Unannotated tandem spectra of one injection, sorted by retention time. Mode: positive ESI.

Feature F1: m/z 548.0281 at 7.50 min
234.995 230
266.976 253
308.008 999
310.008 235
320.009 235
335.134 230
361.157 258
362.014 380
380.029 344
546.422 307

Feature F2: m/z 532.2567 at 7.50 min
115.025 351
143.015 505
163.105 276
203.100 250
254.320 234
482.463 239
503.572 223
505.387 244
529.371 872
530.374 999

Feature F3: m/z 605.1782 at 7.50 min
185.838 117
405.270 126
420.198 144
487.811 126
537.395 999
538.394 296
539.436 141
565.127 120
590.461 132
603.406 229

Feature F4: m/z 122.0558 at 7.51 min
106.067 999
107.077 924

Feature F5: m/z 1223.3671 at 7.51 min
240.957 147
409.142 418
411.138 154
577.335 999
578.334 338
579.335 529
580.327 184
709.388 210
710.376 138
711.376 122

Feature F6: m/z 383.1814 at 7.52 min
135.085 999
139.100 200
140.984 699
193.072 83
220.085 416
250.105 83
325.046 400
381.272 716

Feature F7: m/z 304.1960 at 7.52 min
159.941 217
166.927 250
180.949 263
201.060 177
209.869 210
212.239 999
232.983 250
270.130 289
276.172 322
302.168 184

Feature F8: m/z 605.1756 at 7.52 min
154.019 468
167.074 336
214.120 414
215.822 367
377.261 343
526.274 351
537.391 999
538.399 531
538.434 492
562.330 351

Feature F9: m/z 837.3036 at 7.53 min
116.048 445
184.887 630
226.950 586
313.105 456
320.872 586
323.186 511
362.945 999
428.867 478
429.333 435
453.084 456

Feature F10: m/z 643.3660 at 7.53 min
121.014 999
137.009 749
147.123 446
153.008 455
164.085 500
283.264 598
382.198 401
391.303 562
485.230 392
537.385 598

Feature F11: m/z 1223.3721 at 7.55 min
240.963 104
285.289 78
409.141 122
410.165 81
577.335 999
578.337 211
579.326 323
580.332 232
709.381 251
710.375 114

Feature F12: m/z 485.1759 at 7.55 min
129.987 917
160.064 836
214.954 672
223.169 775
244.840 652
295.131 999
322.846 877
404.233 571
482.262 714
483.228 734

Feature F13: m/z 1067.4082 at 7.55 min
106.950 237
309.918 279
537.396 511
551.393 256
552.413 369
553.371 999
554.244 232
554.369 530
555.351 289
710.747 223

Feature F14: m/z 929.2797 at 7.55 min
116.050 237
172.116 552
411.928 207
415.190 834
416.191 526
417.159 274
417.185 357
537.394 999
538.398 544
539.395 192

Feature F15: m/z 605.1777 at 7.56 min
158.963 182
312.882 203
315.956 229
371.173 195
537.390 999
538.396 311
538.407 285
539.396 307
603.409 208
603.458 229

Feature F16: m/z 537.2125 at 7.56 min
182.895 331
204.128 307
272.155 313
318.800 295
356.126 289
365.243 289
369.205 999
370.227 295
431.227 289
463.150 283

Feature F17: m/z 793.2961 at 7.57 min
226.952 781
277.129 799
279.082 836
285.114 727
320.856 745
371.158 872
521.000 999
537.406 854
709.358 908
711.393 781

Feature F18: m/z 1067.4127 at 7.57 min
176.072 245
216.928 197
313.192 194
537.391 513
538.383 225
539.390 217
551.406 245
553.248 257
553.367 999
571.370 213

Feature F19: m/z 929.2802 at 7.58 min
172.113 448
343.131 370
371.147 370
415.185 766
505.195 388
537.394 999
539.418 388
560.104 388
569.362 517
570.220 448

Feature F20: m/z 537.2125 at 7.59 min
107.113 436
129.998 630
135.081 475
149.060 446
193.787 572
274.030 475
274.812 524
369.217 999
380.931 475
462.372 514

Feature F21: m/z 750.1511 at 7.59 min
523.202 84
631.432 85
693.350 318
694.349 104
695.348 166
709.379 999
710.381 563
711.381 722
712.378 220
713.401 73

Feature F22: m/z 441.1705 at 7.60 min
239.927 660
270.156 713
270.248 999
294.339 606
371.153 535
381.284 821
394.450 696
409.400 606
419.232 660
439.329 642

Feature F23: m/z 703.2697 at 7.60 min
189.103 341
283.262 379
479.243 457
533.311 442
537.373 387
591.386 999
591.454 472
592.433 372
645.368 527
700.313 411

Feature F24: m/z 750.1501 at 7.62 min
387.208 88
654.317 86
693.347 181
694.352 116
695.344 167
709.379 999
710.388 488
711.379 612
712.377 214
713.384 56

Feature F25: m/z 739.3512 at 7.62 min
158.967 181
254.079 108
311.297 92
324.103 92
381.297 999
382.298 229
498.409 102
553.370 94
735.549 111
737.509 202

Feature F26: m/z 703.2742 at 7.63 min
226.952 999
293.175 529
311.079 599
391.301 482
479.262 564
631.479 482
645.362 494
669.459 482
700.002 494
700.987 799

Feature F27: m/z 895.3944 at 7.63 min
216.935 42
261.122 56
369.209 68
381.281 48
505.745 45
536.976 66
537.392 999
538.394 349
539.388 159
549.304 45

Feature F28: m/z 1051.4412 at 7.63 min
537.393 999
538.397 354
539.396 123

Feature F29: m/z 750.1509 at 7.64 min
387.212 63
653.314 88
693.350 288
694.362 84
695.354 129
709.374 999
710.382 612
711.376 542
712.379 312
713.386 75

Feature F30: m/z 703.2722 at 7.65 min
107.969 616
203.867 588
293.182 616
481.336 630
508.694 725
534.276 643
591.372 643
592.396 944
699.452 602
699.972 999

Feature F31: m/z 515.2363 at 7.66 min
104.999 377
115.024 999
136.002 438
143.015 989
143.052 377
158.966 347
161.025 550
172.112 459
197.766 500
243.942 387

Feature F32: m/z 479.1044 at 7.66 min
121.062 845
140.141 749
198.004 692
203.114 960
204.085 768
205.883 692
249.135 999
375.334 634
448.832 883
476.337 672

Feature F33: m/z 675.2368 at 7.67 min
158.956 363
193.128 380
202.128 405
268.966 413
537.393 999
558.423 380
582.696 363
592.828 421
672.453 528
673.338 380

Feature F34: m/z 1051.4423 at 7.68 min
226.943 23
233.110 27
234.034 29
320.002 23
536.034 24
537.391 999
538.393 470
539.395 112
540.395 39
851.536 23

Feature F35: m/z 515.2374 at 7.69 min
115.018 186
118.044 186
142.900 279
143.011 999
167.092 289
172.117 191
205.039 220
281.042 186
333.892 191
483.306 206

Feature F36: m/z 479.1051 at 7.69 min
149.994 731
180.903 910
185.889 624
292.858 999
300.292 553
329.203 838
367.062 660
447.096 678
447.273 624
477.335 678

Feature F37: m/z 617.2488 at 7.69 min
129.987 788
184.884 544
187.083 500
218.967 666
235.004 533
240.956 999
329.102 566
572.302 677
577.318 744
615.447 677

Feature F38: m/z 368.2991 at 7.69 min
98.058 666
142.151 362
184.887 492
191.949 594
273.884 767
297.138 536
324.307 999

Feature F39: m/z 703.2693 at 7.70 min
226.951 999
259.103 485
293.073 495
344.127 495
415.271 564
591.381 683
699.471 603
699.977 761
700.461 761
701.029 504

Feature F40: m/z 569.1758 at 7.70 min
133.086 423
138.146 451
162.108 355
163.947 413
177.114 346
184.889 461
226.950 999
520.568 461
566.328 461
567.368 394

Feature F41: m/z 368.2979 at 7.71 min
195.002 288
211.215 999
214.173 903
217.885 500
225.154 500
288.292 807
291.232 692
310.314 500
324.324 749
325.307 538

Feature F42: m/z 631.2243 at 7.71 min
107.971 650
158.962 935
184.892 634
243.944 682
251.093 729
286.029 666
519.302 713
543.743 999
578.672 745
599.890 761

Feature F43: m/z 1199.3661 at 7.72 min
156.994 565
226.954 605
243.944 697
365.204 552
538.392 578
685.424 526
921.604 999
922.579 828
1139.318 631
1196.874 565

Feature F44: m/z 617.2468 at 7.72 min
203.131 517
217.154 698
219.182 505
242.960 662
307.809 505
309.326 999
378.231 517
409.148 758
571.984 626
594.254 529

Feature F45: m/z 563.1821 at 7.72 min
109.078 321
134.999 299
226.954 314
273.249 328
282.287 314
288.190 336
310.304 314
495.343 357
560.420 350
561.384 999

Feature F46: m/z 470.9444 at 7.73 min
108.081 90
116.053 360
118.050 88
128.954 122
140.887 98
154.127 90
172.114 999
193.989 110
229.044 108
403.253 124

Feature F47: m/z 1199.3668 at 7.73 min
158.962 697
175.033 999
216.916 697
312.041 777
415.896 856
537.394 824
539.396 809
729.286 793
1097.962 697
1196.832 697

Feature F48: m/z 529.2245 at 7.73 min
133.063 660
161.069 892
184.888 607
202.080 785
225.139 749
257.248 785
283.164 999
283.258 731
284.267 607
503.911 678

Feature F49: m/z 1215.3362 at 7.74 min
226.961 697
301.182 904
359.065 697
437.203 777
457.858 793
609.811 777
682.711 824
703.519 999
704.521 824
759.083 697

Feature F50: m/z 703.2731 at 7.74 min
182.062 435
182.102 425
226.952 999
252.052 453
479.275 601
492.768 527
520.577 425
591.372 777
592.379 592
656.982 490

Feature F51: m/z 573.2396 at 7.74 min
235.113 477
240.957 511
303.896 534
308.001 568
371.169 999
499.000 466
525.393 466
534.289 659
539.329 590
571.359 624

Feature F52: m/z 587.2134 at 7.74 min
161.133 671
255.184 761
262.723 611
282.282 999
311.303 686
318.324 611
383.891 761
575.043 701
585.056 671
585.369 805

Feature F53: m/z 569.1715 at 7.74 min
175.948 758
184.887 999
239.073 758
240.012 981
281.239 851
316.313 907
349.151 814
402.334 925
566.325 777
567.631 851

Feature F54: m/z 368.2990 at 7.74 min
123.114 804
125.878 695
184.881 825
195.155 760
319.909 652
324.333 760
334.904 825
350.164 999
353.314 934
366.220 630

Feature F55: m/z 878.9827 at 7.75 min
116.052 203
128.143 60
172.115 644
173.118 65
286.034 68
471.104 999
472.107 246
473.101 527
474.104 122
475.099 53

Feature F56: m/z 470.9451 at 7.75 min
116.053 581
149.853 41
149.924 38
172.114 999
173.116 134
174.115 67
204.088 57
225.966 41
288.031 41
469.320 49

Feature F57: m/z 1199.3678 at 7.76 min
205.127 532
219.172 999
220.180 412
393.899 421
473.832 522
538.400 550
736.043 440
776.570 421
921.586 614
1002.232 421

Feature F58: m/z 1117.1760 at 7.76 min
116.054 140
128.142 70
172.115 334
268.024 69
286.035 103
471.102 999
472.102 215
473.100 513
474.105 183
475.094 83

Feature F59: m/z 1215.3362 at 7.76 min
226.957 984
233.076 573
255.002 720
281.198 632
315.015 690
471.107 573
666.592 573
669.617 573
703.504 999
815.572 573

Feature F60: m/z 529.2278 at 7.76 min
134.999 965
147.088 863
163.110 880
163.148 795
200.868 711
283.261 762
311.282 813
369.162 999
416.196 779
527.447 728

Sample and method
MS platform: maXis
Run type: standard
Method: Bruker maXis qTOF, C18, positive ESI, data-dependent MS/MS
Extract: methanol
Material: BELLADONNINE
Project: Pretwick Phytochemical Library (NIH)
MassIVE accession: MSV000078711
